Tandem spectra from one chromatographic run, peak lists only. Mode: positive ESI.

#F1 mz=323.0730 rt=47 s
- 185.042=114
- 240.190=50
- 250.893=178
- 269.972=97
- 273.041=81
- 323.077=999

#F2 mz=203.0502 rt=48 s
- 97.991=141
- 114.951=168
- 160.017=193
- 161.967=152
- 162.010=119
- 183.073=168
- 191.942=138
- 203.050=999

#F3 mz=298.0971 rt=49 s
- 75.027=247
- 136.059=999
- 298.097=247

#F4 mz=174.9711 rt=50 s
- 87.043=999
- 115.958=926
- 138.955=781
- 152.034=890
- 156.961=727

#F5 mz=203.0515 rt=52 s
- 140.068=90
- 180.015=150
- 184.964=180
- 203.053=999

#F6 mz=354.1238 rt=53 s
- 146.062=111
- 192.063=999
- 236.525=55

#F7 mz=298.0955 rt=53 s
- 91.966=69
- 136.063=999
- 195.125=92
- 239.236=85
- 298.097=901

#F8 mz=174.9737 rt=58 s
- 137.028=182
- 148.080=182
- 151.939=144
- 155.121=185
- 156.960=460
- 160.987=203
- 169.946=151
- 174.971=999

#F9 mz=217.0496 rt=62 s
- 140.987=830
- 144.082=711
- 170.987=999
- 182.947=678
- 207.973=779

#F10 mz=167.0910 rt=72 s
- 84.960=999
- 105.077=161
- 125.989=508
- 139.044=36
- 144.001=308
- 162.025=64

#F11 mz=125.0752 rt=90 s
- 97.025=532
- 115.964=288
- 120.977=184
- 125.077=999

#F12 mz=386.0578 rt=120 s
- 131.092=160
- 163.003=167
- 191.108=104
- 193.051=197
- 223.033=177
- 223.062=197
- 242.943=127
- 247.066=120
- 264.926=160
- 265.071=247
- 275.970=100
- 283.087=999
- 284.750=50
- 342.935=214
- 345.055=471
- 348.279=84
- 363.040=281
- 381.056=378
- 381.809=43

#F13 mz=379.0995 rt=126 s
- 185.042=153
- 366.997=130
- 379.103=999

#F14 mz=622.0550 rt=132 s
- 219.991=253
- 245.939=348
- 246.926=340
- 249.036=80
- 272.099=999
- 285.942=340
- 289.981=261
- 290.939=384
- 292.073=152
- 292.921=796
- 296.941=304
- 316.955=340
- 336.953=319
- 371.956=391
- 393.978=304
- 477.990=152
- 539.999=485

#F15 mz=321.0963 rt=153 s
- 91.055=999
- 129.018=141
- 141.067=105
- 142.846=132
- 155.051=442
- 171.071=60
- 173.039=54
- 173.139=27
- 187.071=117
- 189.039=147
- 199.070=397
- 201.040=175
- 217.082=123
- 277.104=36
- 285.059=132

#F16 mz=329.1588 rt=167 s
- 223.056=114
- 295.829=76
- 301.177=108
- 301.221=146
- 329.156=999

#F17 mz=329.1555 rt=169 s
- 90.120=127
- 177.002=91
- 225.032=117
- 232.007=135
- 262.019=91
- 310.154=32
- 329.155=999

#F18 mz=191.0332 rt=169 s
- 89.037=94
- 99.096=100
- 149.936=82
- 163.041=77
- 173.065=51
- 178.026=230
- 189.072=95
- 191.032=999

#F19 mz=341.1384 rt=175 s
- 137.058=617
- 187.079=152
- 219.078=216
- 227.065=176
- 231.078=404
- 232.089=106
- 233.074=146
- 233.098=164
- 234.065=137
- 239.064=158
- 242.138=155
- 247.072=82
- 247.895=106
- 248.885=70
- 255.068=289
- 259.115=100
- 271.097=219
- 279.119=36
- 291.104=337
- 293.073=149
- 296.111=289
- 299.272=67
- 305.119=131
- 305.261=64
- 307.095=173
- 323.122=164
- 341.143=999

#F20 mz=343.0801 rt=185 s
- 91.051=197
- 123.081=259
- 163.034=999
- 297.363=39

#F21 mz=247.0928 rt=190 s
- 107.063=94
- 124.085=435
- 178.131=92
- 219.225=52
- 247.097=999

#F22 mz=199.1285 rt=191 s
- 160.042=102
- 196.906=39
- 199.131=999

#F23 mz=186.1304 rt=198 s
- 145.105=332
- 162.010=142
- 163.117=999
- 186.133=444

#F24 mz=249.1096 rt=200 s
- 93.033=136
- 169.079=80
- 179.067=513
- 206.985=50
- 249.106=999

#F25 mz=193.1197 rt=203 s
- 132.963=92
- 135.052=118
- 152.029=134
- 193.116=999

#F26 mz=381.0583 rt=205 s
- 147.051=106
- 179.061=34
- 231.097=82
- 325.858=118
- 381.057=999

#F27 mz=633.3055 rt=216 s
- 385.247=84
- 423.130=346
- 589.316=999

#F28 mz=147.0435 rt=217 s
- 119.052=511
- 129.219=23
- 132.402=105
- 147.043=999

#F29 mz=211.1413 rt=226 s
- 91.055=310
- 94.862=210
- 108.883=219
- 109.065=999
- 123.077=223
- 133.094=206
- 151.111=784
- 155.072=268
- 174.035=132
- 187.223=281
- 188.095=231
- 191.114=210
- 211.145=310

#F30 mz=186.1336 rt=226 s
- 89.044=79
- 98.975=73
- 99.060=45
- 103.059=83
- 107.055=107
- 124.954=88
- 127.099=100
- 134.970=85
- 145.104=310
- 163.082=36
- 163.114=999
- 163.962=38
- 181.122=425
- 186.130=427

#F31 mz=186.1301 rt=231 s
- 79.020=71
- 103.061=113
- 103.129=26
- 127.092=78
- 145.103=332
- 163.116=999
- 164.000=20
- 171.979=79
- 172.070=76
- 181.127=197
- 186.128=259

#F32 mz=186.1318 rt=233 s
- 75.029=311
- 77.006=163
- 89.067=185
- 93.054=214
- 99.062=308
- 103.057=236
- 107.054=179
- 127.092=437
- 145.105=170
- 163.112=817
- 163.163=50
- 174.967=60
- 181.127=493
- 186.128=999

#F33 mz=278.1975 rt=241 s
- 91.057=211
- 117.072=272
- 203.083=39
- 204.098=230
- 218.108=120
- 233.132=256
- 278.193=999

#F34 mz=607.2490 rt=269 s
- 315.117=999
- 315.244=46
- 316.127=108
- 536.847=140

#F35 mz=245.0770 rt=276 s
- 124.089=273
- 126.982=240
- 142.903=46
- 149.068=245
- 245.076=999

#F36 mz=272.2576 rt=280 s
- 227.559=390
- 249.631=447
- 254.246=999

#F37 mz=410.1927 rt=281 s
- 324.158=37
- 326.187=138
- 326.945=26
- 335.327=58
- 340.153=46
- 341.030=48
- 370.171=999
- 373.372=28
- 377.049=30
- 410.193=619

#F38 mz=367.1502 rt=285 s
- 257.007=130
- 345.118=102
- 367.153=999

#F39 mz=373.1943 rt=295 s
- 341.493=169
- 355.188=999

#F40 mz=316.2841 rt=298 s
- 137.133=155
- 258.150=101
- 280.253=28
- 298.269=104
- 300.054=170
- 316.283=999

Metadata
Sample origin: Rosmarinus officinalis
Instrument: Maxis II qTOF
Sample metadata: method: Maxis II qTOF; setting: plant zone 4; material: flower
Study: Rosmarinus officinalis - Rosemary plant - 3D molecular cartography
Repository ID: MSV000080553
